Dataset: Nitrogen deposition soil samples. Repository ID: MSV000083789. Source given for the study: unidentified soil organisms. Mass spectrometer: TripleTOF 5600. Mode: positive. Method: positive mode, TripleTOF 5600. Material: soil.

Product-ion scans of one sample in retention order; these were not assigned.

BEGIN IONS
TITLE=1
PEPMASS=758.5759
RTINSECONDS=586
758.5850 60
740.5228 16
723.5552 11
723.5084 13
679.5356 100
580.4633 13
566.4570 15
467.3975 9
449.3712 25
421.3718 31
384.3292 13
344.2617 13
231.1715 33
80.0508 12
END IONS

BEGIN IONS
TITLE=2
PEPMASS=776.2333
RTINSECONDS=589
776.2347 33
741.1998 12
519.1375 8
503.1075 24
445.1174 43
429.0867 41
415.0389 10
371.1008 83
355.0682 100
341.0171 46
297.0815 12
281.0494 52
266.9990 21
223.0627 18
END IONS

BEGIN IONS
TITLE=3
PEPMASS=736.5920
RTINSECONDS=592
719.5620 100
718.6114 8
683.5978 13
683.5067 10
606.5212 9
606.4717 9
561.4509 11
475.3880 31
447.3980 7
421.3788 32
358.2624 14
245.1846 45
199.1794 9
86.0984 16
END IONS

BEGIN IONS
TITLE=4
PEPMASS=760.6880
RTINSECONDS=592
760.6823 11
736.6189 3
706.5781 3
702.6283 6
701.6085 59
683.6304 5
683.5952 21
667.6273 5
665.5938 100
563.4738 11
401.4008 3
401.3519 33
384.3210 23
334.3091 4
END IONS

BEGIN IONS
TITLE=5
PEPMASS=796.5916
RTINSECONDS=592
796.5880 48
761.5660 4
747.5486 11
747.5146 6
729.5301 9
697.5005 7
447.3101 100
429.3069 6
393.2661 6
384.3293 4
251.1653 22
239.1635 5
209.1512 3
191.1475 3
END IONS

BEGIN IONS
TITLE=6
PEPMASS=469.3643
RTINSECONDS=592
469.3615 100
451.3942 21
434.4151 6
409.3406 6
329.1692 5
161.1303 4
158.1461 3
123.1151 2
110.1008 2
97.0981 2
83.0852 3
81.0714 1
END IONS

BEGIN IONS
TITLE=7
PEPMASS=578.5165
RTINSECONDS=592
578.5202 51
560.5259 100
560.4944 100
560.4648 67
542.4830 66
381.3563 55
177.0563 33
159.0809 67
147.1178 9
99.0430 14
81.0722 22
80.0540 13
END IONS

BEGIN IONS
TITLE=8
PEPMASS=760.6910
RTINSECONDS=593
742.5801 4
742.5207 4
725.5434 3
707.5129 4
701.6202 38
683.5999 14
683.5780 2
665.5986 100
601.5211 3
563.4673 6
401.3539 23
384.3265 46
355.3004 6
131.0883 2
END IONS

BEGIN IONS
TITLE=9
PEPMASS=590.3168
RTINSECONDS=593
590.3182 43
573.3963 29
573.2869 100
572.4615 24
537.4451 17
531.4633 9
447.2495 18
295.2292 6
201.1077 7
173.0815 21
155.0696 11
133.0883 6
129.0518 10
89.0590 9
END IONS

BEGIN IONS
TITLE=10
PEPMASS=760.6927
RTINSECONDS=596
743.5373 8
742.5775 6
725.5935 8
725.5520 6
707.4959 4
701.6230 60
701.5184 4
683.6324 6
683.6058 21
666.6050 5
665.5972 100
647.5956 4
401.3521 35
384.3262 44
END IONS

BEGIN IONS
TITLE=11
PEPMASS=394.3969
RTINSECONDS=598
394.3929 100
200.1051 3
199.1820 14
198.1796 3
174.1006 29
173.0937 32
158.0719 6
143.0910 6
135.0836 1
131.1608 12
87.0448 2
74.0982 3
69.0721 7
46.0682 3
END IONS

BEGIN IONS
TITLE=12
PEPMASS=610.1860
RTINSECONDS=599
610.1931 84
593.4602 22
592.5389 40
592.5137 15
575.5558 15
575.4482 67
574.5040 18
557.4497 21
413.3810 27
355.0732 100
335.2536 23
334.2417 20
326.9696 18
266.9996 40
END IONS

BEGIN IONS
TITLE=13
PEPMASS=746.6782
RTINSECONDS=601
729.6370 2
728.5974 2
711.6191 2
701.6170 47
693.6234 5
683.6049 22
666.6215 2
665.5948 100
401.3519 39
384.3269 44
367.3032 3
355.3019 6
353.2869 2
105.0708 2
END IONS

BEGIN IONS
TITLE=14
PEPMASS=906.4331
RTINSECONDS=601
890.4006 1
890.3626 1
889.4008 84
771.4988 23
619.2592 3
602.2713 3
602.2512 2
601.2568 100
599.3348 2
547.4636 1
519.3137 2
519.2809 2
493.2711 4
355.0753 1
END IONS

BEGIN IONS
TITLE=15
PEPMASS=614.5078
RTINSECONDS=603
597.4382 16
596.5582 64
596.4909 12
596.4426 12
579.5204 11
579.4932 23
579.4271 14
578.5758 17
578.5427 100
561.4982 18
560.5278 18
412.3612 10
411.3620 18
409.3489 38
END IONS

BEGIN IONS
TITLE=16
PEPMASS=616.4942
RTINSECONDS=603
616.4982 13
599.4440 32
598.5589 55
598.5002 17
581.4857 55
581.4625 34
580.5392 13
578.5449 17
411.3639 34
396.3705 14
395.3687 100
395.3468 29
259.2069 11
133.0827 14
END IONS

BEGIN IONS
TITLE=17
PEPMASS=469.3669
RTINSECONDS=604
329.1774 100
149.0256 22
135.1158 8
121.0991 26
109.1025 10
85.1030 14
83.0872 6
81.0696 5
END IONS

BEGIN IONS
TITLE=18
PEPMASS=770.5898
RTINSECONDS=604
753.6013 24
752.6150 95
752.5896 24
735.5504 100
717.5450 46
703.5825 12
702.6255 58
439.3625 18
411.3814 35
411.3615 40
407.3649 44
229.1999 26
153.0869 16
95.0881 17
END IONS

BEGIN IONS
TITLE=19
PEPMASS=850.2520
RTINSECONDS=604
815.2180 13
815.1810 6
577.1094 6
503.1067 13
445.1219 30
429.0847 31
415.0349 6
371.1008 57
355.0695 100
341.0196 33
297.0810 6
281.0532 19
267.0016 11
223.0643 7
END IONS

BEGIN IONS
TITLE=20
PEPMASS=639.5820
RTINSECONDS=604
639.5814 100
621.6124 60
621.5616 17
598.4060 10
411.3613 6
401.3496 15
384.3250 39
382.3820 7
375.3340 19
366.3560 4
358.3062 49
355.2969 7
131.0847 6
105.0697 15
END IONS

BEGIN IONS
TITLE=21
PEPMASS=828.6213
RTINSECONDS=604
828.6136 100
793.6509 5
761.5931 7
761.5471 27
757.5805 4
743.5579 27
725.5368 5
675.4975 4
639.5941 6
479.3485 6
461.3251 44
443.3061 6
358.3067 15
263.1682 10
END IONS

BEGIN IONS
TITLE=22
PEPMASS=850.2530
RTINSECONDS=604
850.2472 44
815.2191 17
519.1354 7
503.1078 11
445.1187 32
429.0877 23
415.0363 8
371.1026 62
355.0700 100
341.0192 32
297.0842 7
281.0521 34
267.0017 8
223.0641 9
END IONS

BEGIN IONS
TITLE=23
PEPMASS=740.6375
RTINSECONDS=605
723.6102 19
723.5856 5
705.6517 5
705.6107 12
705.5845 26
681.6539 11
681.6224 4
679.5757 100
663.6642 5
663.6241 6
645.6320 17
381.3823 7
351.2842 5
337.3017 5
END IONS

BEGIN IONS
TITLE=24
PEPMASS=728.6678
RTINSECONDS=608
728.6606 13
710.5887 6
692.6046 4
683.6042 30
682.6540 5
669.6135 3
665.5992 100
647.6469 4
401.3520 41
384.3242 49
355.3041 5
131.0864 3
117.0702 3
105.0708 3
END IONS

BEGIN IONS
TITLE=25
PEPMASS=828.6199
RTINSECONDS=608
828.6181 100
761.5546 26
743.5448 19
725.5537 3
535.3965 2
479.3411 4
461.3262 60
443.3166 7
407.2992 2
407.2758 2
319.2282 5
301.2179 3
265.1809 4
125.0964 2
END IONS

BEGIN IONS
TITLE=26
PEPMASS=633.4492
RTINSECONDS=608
633.4427 100
351.2463 5
300.2042 6
109.0994 1
95.0770 2
END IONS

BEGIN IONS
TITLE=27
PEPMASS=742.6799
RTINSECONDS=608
725.6167 8
707.5991 4
707.5621 3
706.5812 4
705.6463 6
705.5845 50
689.5406 4
683.6118 32
665.5911 100
411.3614 5
401.3549 28
384.3239 33
355.2977 6
105.0686 3
END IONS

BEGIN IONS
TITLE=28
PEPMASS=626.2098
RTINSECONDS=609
610.3380 20
608.6027 25
608.5778 59
608.5461 54
608.5157 61
591.4921 92
590.5408 80
585.4150 29
573.4946 100
355.0686 54
335.2530 22
313.2754 40
311.2532 47
261.2204 29
END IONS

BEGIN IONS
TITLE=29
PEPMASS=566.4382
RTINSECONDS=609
566.4327 100
549.5333 32
549.4979 5
548.4941 7
548.4726 5
535.4206 2
531.4048 7
513.4973 2
296.2542 2
254.2471 7
163.0701 8
147.0804 4
83.0879 3
80.0513 2
END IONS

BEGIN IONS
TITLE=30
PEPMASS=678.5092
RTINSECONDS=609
660.5931 16
660.5395 22
645.6672 15
645.6246 18
645.6002 17
625.5414 21
615.4893 15
397.3491 23
397.3351 29
381.3868 100
381.3684 35
364.3679 18
359.2523 34
339.2910 16
END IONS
